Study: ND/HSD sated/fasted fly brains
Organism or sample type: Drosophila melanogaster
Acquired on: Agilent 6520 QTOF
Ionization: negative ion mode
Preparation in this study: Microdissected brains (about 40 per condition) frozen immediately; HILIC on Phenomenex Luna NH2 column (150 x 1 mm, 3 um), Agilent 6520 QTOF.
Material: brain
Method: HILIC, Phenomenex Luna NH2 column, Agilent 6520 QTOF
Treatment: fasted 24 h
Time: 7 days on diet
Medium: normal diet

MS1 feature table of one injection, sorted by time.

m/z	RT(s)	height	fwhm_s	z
59.015	1411	8.4e2	18	-
313.898	1411	8.4e2	6	-
295.887	1411	7.6e2	25	-
551.815	1411	7.1e2	63	-
312.979	1411	7.0e2	11	-
364.890	1412	1.1e3	80	-
254.958	1413	1.1e3	24	-
340.892	1413	7.2e2	6	-
502.835	1414	1.0e3	83	-
313.904	1414	9.3e2	7	-
716.760	1414	8.4e2	111	-
478.836	1415	9.8e2	16	-
168.963	1415	8.5e2	52	-
198.999	1416	7.6e2	32	-
114.926	1417	1.2e3	174	-
516.809	1417	8.5e2	12	-
413.862	1418	1.5e3	9	-
759.768	1418	8.5e2	73	-
212.913	1419	1.3e3	13	-
521.846	1419	8.4e2	31	-
314.898	1420	1.5e3	11	-
233.042	1420	1.0e3	9	-
330.844	1420	7.6e2	9	-
604.812	1420	7.4e2	25	-
597.819	1420	7.3e2	4	-
176.046	1421	1.2e3	15	-
248.971	1421	8.4e2	22	-
171.140	1421	7.1e2	23	-
98.952	1422	1.7e3	45	-
198.953	1422	1.1e3	103	-
176.980	1422	8.9e2	21	-
431.835	1422	8.0e2	19	-
372.864	1423	1.7e3	93	-
272.882	1423	1.5e3	52	-
392.853	1423	7.6e2	27	-
1002.921	1424	1.6e3	51	-
537.806	1424	9.4e2	61	-
551.819	1424	7.7e2	10	-
596.821	1425	1.6e3	14	-
317.891	1425	8.1e2	23	-
320.886	1425	7.7e2	64	-
252.923	1426	1.9e3	87	-
254.907	1427	1.9e3	116	-
399.863	1427	1.4e3	55	-
270.930	1427	1.4e3	15	-
562.843	1427	7.3e2	25	-
168.963	1428	1.0e3	14	-
699.800	1428	8.8e2	5	-
561.808	1428	8.2e2	17	-
350.852	1428	6.7e2	11	-
373.860	1428	6.6e2	30	-
381.906	1429	7.9e2	19	-
295.890	1429	7.6e2	23	-
186.975	1430	1.9e3	69	-
657.792	1430	1.5e3	25	-
554.815	1430	1.2e3	121	-
348.855	1430	8.9e2	15	-
319.888	1430	8.7e2	86	-
340.893	1430	7.4e2	25	-
372.970	1430	7.3e2	14	-
356.848	1430	7.0e2	10	-
314.893	1431	1.5e3	34	-
276.879	1431	8.1e2	12	-
551.814	1431	7.1e2	15	-
235.918	1432	7.9e2	12	-
138.937	1433	1.7e3	163	-
150.939	1433	1.4e3	68	-
255.233	1433	1.3e3	108	-
212.914	1433	1.2e3	40	-
141.016	1433	9.6e2	17	-
957.969	1434	2.1e3	280	1
520.847	1434	1.9e3	181	-
413.858	1434	1.6e3	8	-
330.848	1434	1.0e3	17	-
432.829	1434	1.0e3	35	-
983.997	1434	8.3e2	20	-
516.811	1434	7.4e2	14	-
416.872	1435	1.6e3	120	1
176.931	1435	1.6e3	145	-
168.962	1435	8.8e2	30	-
400.862	1435	8.4e2	23	-
452.826	1435	7.6e2	67	-
195.941	1435	7.2e2	7	-
356.994	1435	7.1e2	52	-
374.855	1436	1.4e3	33	-
235.922	1436	9.7e2	6	-
143.107	1436	8.1e2	48	-
312.980	1437	9.0e2	13	-
581.812	1437	8.9e2	93	-
596.816	1438	1.6e3	54	1
379.909	1438	1.4e3	55	-
176.046	1438	1.1e3	54	-
276.882	1439	8.4e2	21	-
152.932	1439	8.0e2	61	-
186.973	1440	2.0e3	8	-
501.838	1440	1.4e3	87	-
374.852	1440	1.1e3	13	-
621.823	1440	9.1e2	67	-
613.785	1440	7.4e2	83	-
456.963	1440	7.0e2	27	-
